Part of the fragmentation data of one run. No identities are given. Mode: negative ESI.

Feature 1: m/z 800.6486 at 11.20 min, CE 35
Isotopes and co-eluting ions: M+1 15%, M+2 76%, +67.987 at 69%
ion 464.4799: 233;
ion 548.4753: 573;
ion 628.6370: 36;
ion 632.3570: 920;
ion 634.4802: 137;
ion 690.5181: 49;
ion 715.1548: 77;
ion 716.3185: 999;
ion 717.0218: 173;
ion 754.5481: 57

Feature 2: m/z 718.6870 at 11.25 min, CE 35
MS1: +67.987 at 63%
ion 382.6842: 32;
ion 466.2343: 156;
ion 510.8857: 38;
ion 550.2274: 256;
ion 550.9510: 161;
ion 552.6129: 58;
ion 575.2754: 39;
ion 632.6130: 69;
ion 634.0917: 323;
ion 634.7876: 999

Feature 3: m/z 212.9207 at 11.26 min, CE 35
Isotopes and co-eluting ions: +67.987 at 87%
ion 128.9581: 999

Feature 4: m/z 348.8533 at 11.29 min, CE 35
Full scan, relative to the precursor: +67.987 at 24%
ion 264.8349: 121;
ion 302.8356: 999;
ion 330.8124: 223

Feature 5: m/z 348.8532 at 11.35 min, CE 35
ion 264.7818: 118;
ion 302.8482: 999;
ion 330.7706: 216

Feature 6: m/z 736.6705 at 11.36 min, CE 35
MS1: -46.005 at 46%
ion 568.8387: 86;
ion 650.7038: 210;
ion 652.5592: 999;
ion 690.8226: 26;
ion 718.5080: 81

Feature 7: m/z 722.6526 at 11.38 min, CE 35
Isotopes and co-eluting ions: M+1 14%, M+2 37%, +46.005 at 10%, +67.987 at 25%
ion 554.6002: 83;
ion 592.5961: 160;
ion 638.5153: 388;
ion 676.4491: 999

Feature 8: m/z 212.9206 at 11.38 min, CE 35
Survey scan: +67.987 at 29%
ion 128.8607: 999

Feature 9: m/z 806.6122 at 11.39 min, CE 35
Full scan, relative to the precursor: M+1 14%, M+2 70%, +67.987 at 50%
ion 554.3605: 71;
ion 632.0644: 79;
ion 638.5748: 381;
ion 639.2133: 84;
ion 676.7780: 71;
ion 720.6309: 78;
ion 722.2962: 999;
ion 722.9363: 635;
ion 739.8390: 53;
ion 788.4597: 204

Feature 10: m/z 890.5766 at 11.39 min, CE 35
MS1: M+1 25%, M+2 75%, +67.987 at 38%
ion 532.8498: 35;
ion 594.5499: 75;
ion 676.4335: 31;
ion 678.7943: 35;
ion 720.3905: 155;
ion 722.6501: 293;
ion 804.7410: 57;
ion 806.4918: 999;
ion 834.5220: 32;
ion 844.3799: 93

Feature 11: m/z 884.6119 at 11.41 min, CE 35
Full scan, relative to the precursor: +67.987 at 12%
ion 464.5465: 90;
ion 632.1415: 239;
ion 663.9005: 59;
ion 716.4066: 486;
ion 796.7720: 58;
ion 798.5517: 70;
ion 799.8221: 139;
ion 800.5383: 999;
ion 838.0989: 52;
ion 838.7831: 68

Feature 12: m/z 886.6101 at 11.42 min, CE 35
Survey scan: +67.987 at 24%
ion 466.1666: 39;
ion 548.4830: 33;
ion 632.5551: 82;
ion 634.3930: 100;
ion 650.2355: 32;
ion 672.7314: 30;
ion 718.4452: 161;
ion 800.5265: 43;
ion 802.4903: 999;
ion 840.4022: 257

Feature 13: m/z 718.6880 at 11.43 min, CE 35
ion 298.9327: 51;
ion 380.6790: 162;
ion 465.8928: 84;
ion 466.7609: 57;
ion 548.3887: 83;
ion 550.5639: 649;
ion 632.5284: 135;
ion 634.6119: 999;
ion 652.4799: 40;
ion 672.7721: 43

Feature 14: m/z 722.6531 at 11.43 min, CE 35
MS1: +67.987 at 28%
ion 554.7100: 59;
ion 592.5979: 170;
ion 638.5315: 402;
ion 676.5541: 999

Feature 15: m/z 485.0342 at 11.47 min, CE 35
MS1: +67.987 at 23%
ion 315.0553: 127;
ion 355.4094: 83;
ion 398.7295: 295;
ion 400.1104: 408;
ion 400.9505: 889;
ion 425.7527: 128;
ion 431.0373: 76;
ion 438.7126: 999;
ion 466.9750: 769;
ion 468.9018: 120

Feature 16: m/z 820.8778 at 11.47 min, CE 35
ion 349.9571: 74;
ion 539.2471: 73;
ion 650.7850: 141;
ion 652.5938: 198;
ion 736.5407: 999;
ion 761.7581: 113;
ion 772.7870: 65;
ion 774.7317: 184;
ion 802.9714: 51;
ion 803.8790: 91

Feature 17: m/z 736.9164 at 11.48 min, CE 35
ion 566.7177: 120;
ion 600.9526: 130;
ion 604.9047: 102;
ion 650.7449: 246;
ion 651.6020: 199;
ion 652.7909: 999;
ion 653.5330: 162;
ion 690.6461: 181;
ion 691.6205: 107;
ion 719.2369: 127

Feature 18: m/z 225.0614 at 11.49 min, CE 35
ion 179.0801: 999

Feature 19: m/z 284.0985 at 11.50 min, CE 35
ion 103.9919: 999;
ion 118.9211: 30;
ion 148.0794: 84;
ion 165.9109: 25;
ion 182.0574: 316;
ion 192.0931: 52;
ion 195.9619: 43;
ion 199.8690: 152;
ion 210.2364: 46;
ion 212.1204: 109

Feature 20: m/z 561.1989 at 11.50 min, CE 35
ion 341.1664: 123;
ion 353.2927: 100;
ion 370.8414: 94;
ion 388.9417: 192;
ion 455.8010: 108;
ion 476.6884: 999;
ion 487.0963: 238;
ion 493.0374: 130;
ion 514.2878: 126;
ion 515.0462: 113

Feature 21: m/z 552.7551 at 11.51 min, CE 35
ion 379.1006: 409;
ion 382.1967: 177;
ion 383.0935: 387;
ion 402.9547: 147;
ion 420.8345: 397;
ion 460.9155: 157;
ion 468.0333: 280;
ion 469.1309: 357;
ion 533.6407: 181;
ion 534.8445: 999

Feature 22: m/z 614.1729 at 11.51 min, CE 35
ion 247.1313: 321;
ion 278.1421: 339;
ion 424.4724: 276;
ion 439.8420: 314;
ion 470.7692: 999;
ion 508.8741: 684;
ion 530.0314: 945;
ion 540.7707: 911;
ion 554.1196: 394;
ion 596.0075: 454

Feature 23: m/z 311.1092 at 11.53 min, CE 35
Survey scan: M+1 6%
ion 130.9747: 658;
ion 131.8598: 288;
ion 137.9752: 999;
ion 160.9890: 331;
ion 173.0878: 221;
ion 184.0719: 452;
ion 213.9972: 274;
ion 251.9839: 305;
ion 293.1303: 964;
ion 293.9505: 247

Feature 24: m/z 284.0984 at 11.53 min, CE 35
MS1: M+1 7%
ion 103.9782: 385;
ion 168.9192: 228;
ion 170.0186: 92;
ion 182.0615: 999;
ion 185.9086: 130;
ion 194.0524: 93;
ion 219.9998: 82;
ion 232.2604: 83;
ion 256.1338: 182;
ion 266.0338: 599

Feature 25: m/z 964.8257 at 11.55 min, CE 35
ion 719.7673: 142;
ion 794.0855: 968;
ion 794.8977: 999;
ion 799.9808: 166;
ion 831.7357: 253;
ion 854.6498: 145;
ion 881.0904: 150;
ion 928.6028: 245;
ion 937.3243: 186;
ion 946.9948: 347

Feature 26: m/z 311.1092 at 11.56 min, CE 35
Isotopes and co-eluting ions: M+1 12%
ion 131.0114: 999;
ion 132.1372: 492;
ion 137.9670: 188;
ion 179.0710: 76;
ion 197.8396: 72;
ion 228.0545: 154;
ion 249.9794: 122;
ion 255.1086: 89;
ion 293.2449: 213;
ion 294.1093: 152

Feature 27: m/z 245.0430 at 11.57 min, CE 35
ion 152.9142: 999;
ion 171.0553: 82

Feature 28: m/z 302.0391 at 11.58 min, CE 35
ion 113.8503: 32;
ion 114.9301: 48;
ion 130.9250: 134;
ion 131.9929: 999;
ion 284.2341: 51

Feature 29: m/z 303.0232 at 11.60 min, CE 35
ion 115.0010: 30;
ion 131.9337: 999;
ion 133.0317: 25

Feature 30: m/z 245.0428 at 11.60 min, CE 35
ion 152.9409: 999;
ion 170.8965: 67

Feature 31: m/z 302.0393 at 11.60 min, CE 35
ion 113.0874: 28;
ion 132.0589: 999;
ion 283.1343: 49;
ion 284.2545: 115

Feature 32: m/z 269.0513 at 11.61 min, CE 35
ion 89.0456: 481;
ion 112.8748: 230;
ion 130.9369: 999;
ion 131.9412: 287;
ion 132.9577: 970;
ion 136.8810: 340;
ion 181.2254: 251;
ion 223.1367: 266;
ion 250.2657: 211;
ion 251.1544: 975

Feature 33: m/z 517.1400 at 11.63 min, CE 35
ion 157.0600: 66;
ion 175.0138: 999;
ion 293.1107: 24;
ion 336.9628: 35;
ion 343.9787: 58;
ion 381.2359: 25;
ion 457.2880: 175;
ion 499.1602: 30;
ion 499.9807: 61

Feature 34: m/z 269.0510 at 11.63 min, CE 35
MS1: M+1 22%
ion 88.9258: 215;
ion 96.9467: 38;
ion 130.8787: 346;
ion 132.9282: 999;
ion 169.0427: 68;
ion 182.1120: 84;
ion 192.9549: 64;
ion 223.1427: 159;
ion 225.0329: 142;
ion 251.1437: 131

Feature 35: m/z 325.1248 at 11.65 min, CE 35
ion 132.0223: 999;
ion 137.8211: 257;
ion 145.1666: 669;
ion 192.9306: 350;
ion 197.0401: 363;
ion 234.0416: 208;
ion 241.1608: 325;
ion 264.9971: 437;
ion 307.1287: 241;
ion 307.9622: 385

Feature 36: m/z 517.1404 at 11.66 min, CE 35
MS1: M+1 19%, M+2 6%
ion 156.9806: 38;
ion 175.0002: 999;
ion 245.0975: 115;
ion 337.2646: 56;
ion 381.1060: 58;
ion 457.1965: 100;
ion 499.1752: 28

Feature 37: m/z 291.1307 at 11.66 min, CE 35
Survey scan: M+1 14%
ion 145.1108: 999;
ion 163.0237: 76;
ion 200.8819: 37;
ion 231.0670: 33;
ion 273.0933: 386;
ion 273.8215: 105

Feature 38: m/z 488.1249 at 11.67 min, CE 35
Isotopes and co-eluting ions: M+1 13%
ion 145.1213: 477;
ion 333.1262: 117;
ion 341.1930: 229;
ion 342.2241: 181;
ion 352.0362: 115;
ion 355.0969: 999;
ion 356.0176: 103;
ion 390.0188: 214;
ion 397.8635: 163;
ion 469.8839: 141

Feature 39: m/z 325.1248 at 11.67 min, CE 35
ion 127.0579: 278;
ion 132.0674: 195;
ion 145.0301: 999;
ion 178.8717: 267;
ion 193.0651: 782;
ion 227.0022: 241;
ion 236.0343: 164;
ion 279.0148: 374;
ion 283.0036: 175;
ion 307.0267: 249

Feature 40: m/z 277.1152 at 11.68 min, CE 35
ion 130.9965: 51;
ion 145.0970: 97;
ion 170.1130: 61;
ion 175.8106: 86;
ion 178.9489: 315;
ion 186.9380: 216;
ion 203.8735: 79;
ion 205.1812: 999;
ion 233.0573: 290;
ion 259.1541: 242

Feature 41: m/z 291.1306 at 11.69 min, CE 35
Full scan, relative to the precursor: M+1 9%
ion 144.9816: 999

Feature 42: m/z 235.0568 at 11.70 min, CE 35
ion 99.0188: 191;
ion 113.1234: 54;
ion 151.8934: 167;
ion 162.9555: 232;
ion 207.1681: 154;
ion 216.9574: 999

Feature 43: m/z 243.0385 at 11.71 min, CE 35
ion 126.9787: 21;
ion 145.0396: 999;
ion 225.0336: 551

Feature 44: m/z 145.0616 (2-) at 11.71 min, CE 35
ion 109.0428: 69;
ion 126.9548: 999;
ion 128.0247: 132

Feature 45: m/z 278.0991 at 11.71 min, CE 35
ion 152.8166: 790;
ion 159.8536: 999;
ion 168.0888: 295;
ion 177.8011: 219;
ion 193.8837: 281;
ion 206.1562: 696;
ion 206.9620: 895;
ion 260.8259: 243

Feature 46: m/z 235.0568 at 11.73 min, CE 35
ion 96.9276: 541;
ion 151.8537: 99;
ion 152.9412: 172;
ion 162.9201: 351;
ion 207.0918: 352;
ion 216.8922: 999;
ion 217.9546: 152

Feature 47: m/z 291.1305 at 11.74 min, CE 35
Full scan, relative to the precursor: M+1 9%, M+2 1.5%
ion 126.9918: 29;
ion 127.9616: 23;
ion 144.9988: 999;
ion 145.9770: 961;
ion 274.2225: 116

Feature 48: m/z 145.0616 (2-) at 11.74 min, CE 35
ion 109.0252: 59;
ion 126.9424: 999;
ion 128.0117: 125

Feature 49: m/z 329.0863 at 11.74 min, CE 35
ion 127.0343: 98;
ion 128.0168: 23;
ion 145.0127: 999

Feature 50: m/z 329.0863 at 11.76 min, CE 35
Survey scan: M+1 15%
ion 108.9818: 23;
ion 126.9750: 94;
ion 144.9671: 999

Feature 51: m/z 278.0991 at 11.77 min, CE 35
ion 141.9021: 337;
ion 225.2125: 634;
ion 234.5830: 999;
ion 261.2572: 189

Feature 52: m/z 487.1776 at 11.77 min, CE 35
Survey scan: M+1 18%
ion 145.0581: 755;
ion 179.0620: 31;
ion 341.2334: 999;
ion 468.9778: 30

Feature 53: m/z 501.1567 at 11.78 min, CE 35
ion 245.1229: 200;
ion 311.0681: 69;
ion 350.9116: 73;
ion 353.9430: 56;
ion 355.3088: 136;
ion 381.3960: 211;
ion 399.3820: 70;
ion 403.1117: 56;
ion 441.0701: 161;
ion 455.0180: 999

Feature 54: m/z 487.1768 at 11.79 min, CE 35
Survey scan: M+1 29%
ion 145.0630: 615;
ion 341.1946: 999

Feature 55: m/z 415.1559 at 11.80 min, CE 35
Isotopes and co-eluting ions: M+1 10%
ion 148.9164: 92;
ion 178.8798: 61;
ion 209.0610: 81;
ion 238.8680: 31;
ion 269.0855: 999;
ion 316.9311: 36;
ion 397.0849: 50

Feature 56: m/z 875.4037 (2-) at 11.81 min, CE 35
ion 491.2600: 426;
ion 553.7614: 227;
ion 605.3810: 245;
ion 608.2698: 333;
ion 608.9218: 238;
ion 669.1243: 999;
ion 695.1257: 233;
ion 727.4532: 425;
ion 728.7362: 951;
ion 777.0585: 647

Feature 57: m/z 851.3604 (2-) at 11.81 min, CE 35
ion 448.9733: 285;
ion 508.8065: 303;
ion 517.1610: 755;
ion 591.3699: 85;
ion 649.7247: 230;
ion 660.9540: 135;
ion 704.6998: 999;
ion 717.7161: 575;
ion 752.6014: 396;
ion 753.2432: 148

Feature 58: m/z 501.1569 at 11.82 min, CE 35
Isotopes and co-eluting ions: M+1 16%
ion 327.8878: 127;
ion 339.0251: 206;
ion 354.9372: 999;
ion 381.0037: 238;
ion 414.4637: 539;
ion 441.4839: 844;
ion 483.1266: 204;
ion 483.9959: 257

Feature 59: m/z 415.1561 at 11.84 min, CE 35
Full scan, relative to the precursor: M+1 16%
ion 131.1109: 39;
ion 179.0638: 60;
ion 209.0146: 87;
ion 251.1160: 32;
ion 268.9637: 999;
ion 397.0509: 39

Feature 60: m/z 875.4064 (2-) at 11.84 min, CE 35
ion 461.6910: 194;
ion 491.2613: 78;
ion 583.9725: 318;
ion 636.0372: 999;
ion 668.7759: 169;
ion 673.7261: 550;
ion 692.1350: 192;
ion 728.1285: 259;
ion 739.2963: 349;
ion 856.9781: 762

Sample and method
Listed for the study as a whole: Petroselinum crispum, blank sample
Mass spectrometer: LTQ-FT (Thermo Fisher Scientific)
This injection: tissue: root; treatment: cultivation shelf grown; organism: Petroselinum crispum; cultivar: Paramount
Dataset: LC-MS analysis of parsley
Accession: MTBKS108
